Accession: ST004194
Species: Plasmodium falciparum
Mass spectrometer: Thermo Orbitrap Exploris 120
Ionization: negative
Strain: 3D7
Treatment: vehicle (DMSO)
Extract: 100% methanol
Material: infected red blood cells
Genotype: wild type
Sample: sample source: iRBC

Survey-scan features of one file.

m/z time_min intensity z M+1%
71.014 6.11 1.4e5 - -
353.200 6.11 1.4e5 - -
310.203 6.11 9.9e4 - -
399.188 6.13 7.5e5 - -
185.576 6.13 6.5e5 2 36
82.616 6.13 4.5e5 - -
386.183 6.13 3.4e5 - -
778.579 6.13 2.1e5 - -
241.156 6.13 1.7e5 - -
732.520 6.13 1.6e5 - -
239.112 6.13 1.4e5 - -
97.187 6.13 1.1e5 - -
494.335 6.14 6.3e5 - -
582.341 6.14 6.1e5 1 31
771.568 6.14 5.2e5 1 42
717.485 6.14 4.6e5 1 42
248.080 6.14 3.9e5 - -
663.427 6.14 2.6e5 - -
478.340 6.14 2.4e5 - -
588.307 6.14 2.1e5 - -
255.088 6.14 1.3e5 - -
113.024 6.14 1.0e5 - -
189.113 6.16 6.9e5 - -
540.331 6.16 6.9e5 - -
173.082 6.16 6.7e5 - -
965.666 6.16 6.3e5 - -
720.503 6.16 6.2e5 - -
213.077 6.16 6.0e5 - -
187.097 6.16 5.8e5 - -
503.352 6.16 5.6e5 - -
171.103 6.16 5.5e5 - -
228.160 6.16 5.5e5 - -
241.072 6.16 5.4e5 - -
152.072 6.16 5.3e5 - -
199.097 6.16 5.2e5 - -
157.051 6.16 5.2e5 - -
157.087 6.16 5.1e5 - -
226.158 6.16 5.1e5 - -
175.098 6.16 5.0e5 - -
622.336 6.16 5.0e5 - -
526.316 6.16 4.8e5 - -
243.124 6.16 4.7e5 - -
143.071 6.16 4.5e5 - -
615.240 6.16 4.5e5 - -
570.378 6.16 4.2e5 - -
542.347 6.16 4.2e5 - -
254.103 6.16 3.9e5 - -
608.321 6.16 3.9e5 - -
215.092 6.16 3.8e5 - -
268.167 6.16 3.6e5 - -
516.331 6.16 3.4e5 - -
183.103 6.16 3.3e5 - -
568.362 6.16 3.3e5 - -
467.324 6.16 2.9e5 - -
210.077 6.16 2.7e5 - -
129.056 6.16 2.5e5 - -
531.384 6.16 1.9e5 - -
112.833 6.16 1.8e5 - -
525.236 6.17 7.2e5 - -
208.061 6.17 6.9e5 - -
520.268 6.17 6.6e5 - -
903.666 6.17 5.6e5 1 60
544.269 6.17 5.6e5 - -
411.274 6.17 5.3e5 - -
226.109 6.17 5.0e5 - -
409.236 6.17 4.6e5 - -
233.139 6.17 4.3e5 - -
127.040 6.17 4.2e5 - -
83.050 6.17 4.0e5 - -
251.104 6.17 3.6e5 - -
437.267 6.17 3.5e5 - -
638.332 6.17 3.4e5 - -
203.093 6.17 3.2e5 - -
247.119 6.17 2.9e5 - -
205.108 6.17 2.9e5 - -
227.140 6.17 2.8e5 - -
87.045 6.17 2.8e5 - -
259.119 6.17 2.3e5 - -
87.009 6.17 2.1e5 - -
448.230 6.17 2.1e5 - -
241.108 6.17 1.7e5 - -
716.475 6.17 1.2e5 - -
595.319 6.19 6.2e5 1 40
688.332 6.19 5.4e5 - -
224.166 6.19 5.3e5 - -
440.251 6.19 4.1e5 - -
231.087 6.19 3.8e5 - -
306.077 6.19 3.3e5 - -
634.383 6.19 2.9e5 - -
186.113 6.19 2.7e5 - -
95.025 6.19 2.6e5 - -
231.135 6.19 2.5e5 - -
258.146 6.19 2.3e5 - -
435.251 6.19 2.3e5 - -
189.077 6.19 2.3e5 - -
185.046 6.19 2.1e5 - -
229.072 6.19 1.7e5 - -
501.665 6.20 4.7e5 2 36
514.673 6.20 4.7e5 2 44
254.698 6.20 3.9e5 - -
714.423 6.22 1.0e5 - -
674.485 6.22 9.7e4 - -
77.013 6.22 7.8e4 - -
955.689 6.23 6.6e5 1 56
969.705 6.23 4.4e5 1 63
280.236 6.23 1.6e5 - -
400.253 6.25 1.5e5 - -
603.344 6.25 1.1e5 - -
718.530 6.25 9.2e4 - -
309.170 6.25 8.6e4 - -
983.720 6.26 1.9e5 1 54
863.566 6.26 1.5e5 1 49
740.524 6.26 1.4e5 - -
712.492 6.26 1.0e5 - -
285.271 6.26 8.2e4 - -
872.658 6.26 7.9e4 - -
283.256 6.26 7.5e4 - -
93.020 6.26 7.4e4 - -
382.206 6.26 6.4e4 - -
861.550 6.28 1.0e5 1 65
835.590 6.28 9.4e4 - -
801.577 6.28 7.7e4 - -
838.560 6.28 7.6e4 - -
295.182 6.28 7.0e4 - -
311.296 6.28 6.4e4 - -
767.544 6.29 8.5e4 - -
726.581 6.29 8.2e4 - -
823.583 6.29 7.4e4 - -
307.212 6.29 7.3e4 - -
495.323 6.29 6.6e4 - -
305.248 6.31 1.1e5 - -
277.217 6.31 9.9e4 - -
93.020 6.31 7.5e4 - -
469.140 6.31 7.3e4 - -
214.833 6.31 6.5e4 - -
819.559 6.32 2.0e5 - -
122.025 6.32 8.6e4 - -
220.147 6.32 7.9e4 - -
91.176 6.34 9.6e4 - -
868.571 6.34 9.5e4 - -
599.305 6.34 8.4e4 - -
469.340 6.34 7.5e4 - -
212.835 6.34 7.4e4 - -
691.458 6.34 7.0e4 - -
678.445 6.34 6.5e4 - -
386.204 6.34 6.5e4 - -
177.023 6.36 1.8e5 - -
750.545 6.36 1.2e5 - -
732.530 6.36 8.5e4 - -
806.556 6.36 7.5e4 - -
187.109 6.37 6.8e5 1 9
196.867 6.37 1.4e5 - -
194.869 6.37 1.4e5 - -
536.236 6.37 1.3e5 1 33
288.157 6.37 1.2e5 - -
736.493 6.37 1.1e5 - -
765.528 6.37 1.0e5 - -
792.538 6.37 8.5e4 - -
639.445 6.39 1.6e5 1 36
817.512 6.39 9.5e4 - -
469.278 6.39 7.9e4 - -
93.020 6.39 7.2e4 - -
132.929 6.39 6.5e4 - -
342.135 6.40 7.0e4 - -
168.067 6.42 3.6e5 - -
285.134 6.42 6.5e4 - -
848.657 6.43 1.2e5 - -
169.098 6.45 1.9e5 - -
845.575 6.45 9.1e4 - -
870.587 6.46 8.7e4 - -
389.270 6.51 1.3e5 - -
398.183 6.51 1.2e5 1 38
719.483 6.51 9.1e4 1 52
255.088 6.51 7.6e4 - -
773.486 6.51 7.0e4 - -
760.462 6.51 6.8e4 - -
842.557 6.52 1.3e5 - -
93.034 6.52 1.2e5 - -
844.572 6.54 1.3e5 - -
530.245 6.54 7.0e4 - -
715.512 6.55 1.5e5 - -
741.527 6.55 7.6e4 - -
669.456 6.57 4.6e5 - -
389.204 6.57 8.2e4 - -
895.624 6.58 1.2e5 - -
375.188 6.58 9.8e4 - -
762.510 6.58 6.5e4 - -
529.242 6.60 1.8e5 - -
670.459 6.63 2.0e5 - -
115.040 6.63 1.7e5 - -
462.246 6.64 8.7e4 - -
494.226 6.67 1.0e5 - -
187.061 6.67 9.3e4 - -
142.066 6.67 7.1e4 - -
761.358 6.67 6.5e4 - -
186.056 6.69 3.5e5 - -
772.571 6.69 9.6e4 - -
589.328 6.70 1.9e5 - -
623.268 6.72 1.9e5 1 33
405.178 6.72 7.9e4 - -
205.832 6.73 9.4e4 - -
401.183 6.75 1.1e5 - -
90.010 6.77 1.1e5 - -
203.834 6.78 6.9e4 - -
178.051 6.80 1.5e5 - -
93.020 6.81 7.7e4 - -
713.327 6.81 6.8e4 - -
299.259 6.81 6.5e4 - -
267.233 6.84 6.5e4 - -
164.035 6.86 1.6e5 - -
626.295 6.89 6.7e4 - -
218.103 6.90 2.7e5 - -
591.343 6.92 4.4e5 - -
260.104 6.92 8.7e4 - -
522.268 6.99 1.1e5 - -
581.278 6.99 7.2e4 - -
87.009 7.01 5.9e5 - -
701.392 7.01 3.5e5 1 37
249.055 7.01 3.2e5 1 9
244.130 7.02 1.1e5 - -
927.560 7.02 1.1e5 - -
547.317 7.04 2.9e5 - -
344.183 7.05 7.7e4 - -
652.339 7.07 6.5e5 1 38
569.265 7.07 5.4e5 - -
213.124 7.07 1.9e5 - -
795.433 7.07 1.1e5 1 44
71.014 7.10 6.5e5 - -
300.135 7.10 2.9e5 - -
878.507 7.10 1.1e5 1 60
616.372 7.10 1.0e5 1 33
93.020 7.10 7.8e4 - -
341.146 7.12 3.5e5 1 16
746.516 7.12 1.0e5 - -
549.306 7.12 6.7e4 - -
499.252 7.13 2.8e5 1 25
687.412 7.13 1.1e5 1 42
168.050 7.13 8.5e4 - -
99.009 7.13 6.7e4 - -
359.125 7.15 2.6e5 1 21
130.051 7.16 1.2e5 - -
725.828 7.16 9.2e4 - -
71.014 7.18 5.5e5 - -
372.189 7.18 1.2e5 - -
213.186 7.18 7.4e4 - -
412.220 7.21 4.6e5 1 20
592.347 7.21 1.4e5 - -
725.327 7.22 1.0e5 - -
637.418 7.22 8.7e4 - -
95.980 7.22 6.5e4 - -
185.082 7.24 4.0e5 - -
570.268 7.25 1.6e5 - -
253.086 7.25 8.8e4 - -
377.142 7.27 1.1e5 - -
382.173 7.27 8.9e4 - -
165.019 7.27 7.5e4 - -
185.106 7.28 1.3e5 - -
214.833 7.31 6.9e4 - -
167.058 7.33 9.7e4 - -
650.319 7.33 8.0e4 - -
251.059 7.33 7.1e4 - -
227.165 7.33 6.7e4 - -
618.391 7.34 7.2e4 - -
134.047 7.34 7.0e4 - -
105.936 7.36 2.6e5 - -
93.020 7.36 7.2e4 - -
190.037 7.37 7.8e4 - -
398.204 7.37 7.4e4 - -
253.131 7.39 2.0e5 - -
296.136 7.39 8.7e4 - -
649.410 7.40 9.0e4 - -
116.928 7.42 3.7e5 - -
143.916 7.42 1.8e5 - -
173.093 7.42 1.8e5 - -
548.321 7.42 8.9e4 - -
491.229 7.45 1.4e5 1 31
411.056 7.45 1.0e5 - -
789.481 7.45 9.4e4 1 45
534.235 7.45 9.3e4 - -
692.437 7.45 9.3e4 - -
93.020 7.45 8.4e4 - -
286.079 7.45 7.1e4 - -
421.220 7.46 1.1e5 - -
616.339 7.46 1.0e5 - -
428.136 7.46 7.9e4 - -
341.183 7.48 2.4e5 1 28
164.002 7.48 6.8e4 - -
579.282 7.49 2.6e5 1 36
564.316 7.49 2.2e5 1 20
328.045 7.49 1.0e5 - -
92.022 7.49 7.1e4 - -
996.669 7.51 1.1e5 - -
275.047 7.52 8.2e4 - -
547.733 7.54 2.5e5 2 57
110.976 7.56 9.1e4 - -
203.104 7.56 8.4e4 - -
917.602 7.57 4.3e5 1 30
107.934 7.57 1.1e5 - -
160.061 7.57 1.0e5 - -
96.009 7.59 1.7e5 - -
377.135 7.59 9.2e4 - -
259.073 7.60 4.2e5 - -
237.083 7.60 2.6e5 - -
101.734 7.60 1.2e5 - -
482.229 7.62 1.1e5 - -
449.183 7.63 2.5e5 - -
689.466 7.63 1.1e5 - -
461.183 7.63 7.3e4 - -
187.072 7.65 6.6e4 - -
292.140 7.68 6.7e4 - -
76.604 7.71 7.6e5 - -
455.182 7.71 4.9e5 1 17
116.929 7.71 2.4e5 - -
217.083 7.71 2.3e5 - -
703.407 7.71 1.6e5 1 33
529.299 7.71 9.0e4 - -
93.021 7.71 7.9e4 - -
251.071 7.72 5.2e5 - -
489.169 7.72 1.4e5 - -
997.673 7.72 7.0e4 - -
237.084 7.74 4.3e5 - -
530.239 7.75 1.4e5 - -
637.349 7.75 1.3e5 - -
72.588 7.75 1.3e5 - -
450.175 7.75 1.3e5 1 33
624.337 7.77 2.4e5 - -
692.437 7.77 1.6e5 - -
498.176 7.80 1.8e5 - -
580.371 7.80 9.2e4 - -
481.161 7.82 3.2e5 1 20
165.041 7.82 2.7e5 - -
357.089 7.82 8.7e4 - -
924.377 7.83 1.8e5 1 47
555.224 7.83 1.1e5 - -
184.061 7.83 8.3e4 - -
565.266 7.83 7.9e4 - -
170.997 7.85 1.3e5 - -
655.278 7.85 8.3e4 - -
185.155 7.85 6.7e4 - -
544.289 7.86 8.1e4 - -
76.715 7.88 2.8e5 - -
531.275 7.88 2.2e5 - -
686.278 7.88 1.4e5 - -
268.069 7.89 7.0e4 - -
183.103 7.89 6.6e4 - -
464.263 7.91 9.4e4 - -
499.168 7.91 8.7e4 - -
237.062 7.91 6.6e4 - -
254.067 7.92 8.7e4 - -
188.045 7.92 8.1e4 - -
372.141 7.92 7.5e4 - -
186.046 7.94 2.9e5 - -
689.467 7.94 1.3e5 - -
313.079 7.95 8.6e4 - -
395.112 7.95 6.5e4 - -
620.272 7.95 6.4e4 - -
735.272 7.97 2.7e5 1 33
535.291 7.97 2.1e5 1 26
513.146 7.97 1.6e5 - -
93.001 7.97 7.8e4 - -
335.068 7.98 3.1e5 - -
692.437 7.98 1.8e5 - -
317.126 7.98 1.5e5 - -
423.093 7.98 1.2e5 - -
524.177 7.98 6.7e4 - -
438.236 8.00 2.8e5 1 30
515.283 8.00 1.6e5 1 35
221.012 8.00 1.3e5 - -
93.020 8.00 9.8e4 - -
247.093 8.01 4.3e5 - -
373.130 8.01 4.2e5 - -
237.072 8.01 1.1e5 - -
544.175 8.01 8.7e4 - -
676.335 8.03 1.5e5 - -
528.235 8.04 1.6e5 - -
345.111 8.04 8.1e4 - -
290.136 8.04 8.0e4 - -
368.095 8.04 7.6e4 - -
475.167 8.09 1.6e5 - -
512.203 8.09 1.1e5 - -
689.459 8.09 1.1e5 - -
199.134 8.09 8.4e4 - -
546.224 8.09 7.6e4 - -
119.035 8.09 6.7e4 - -
337.017 8.10 4.0e5 - -
227.961 8.10 1.9e5 - -
79.958 8.12 8.8e4 - -
570.245 8.12 7.4e4 - -
93.020 8.13 1.0e5 - -
230.115 8.13 7.1e4 - -
468.213 8.13 6.8e4 - -
89.027 8.15 1.2e5 - -
304.236 8.15 7.9e4 - -
237.067 8.16 2.5e5 - -
326.024 8.16 8.0e4 - -
145.051 8.16 6.5e4 - -
237.073 8.18 2.4e5 - -
129.032 8.18 7.3e4 - -
237.078 8.19 4.0e5 - -
953.386 8.19 2.8e5 - -
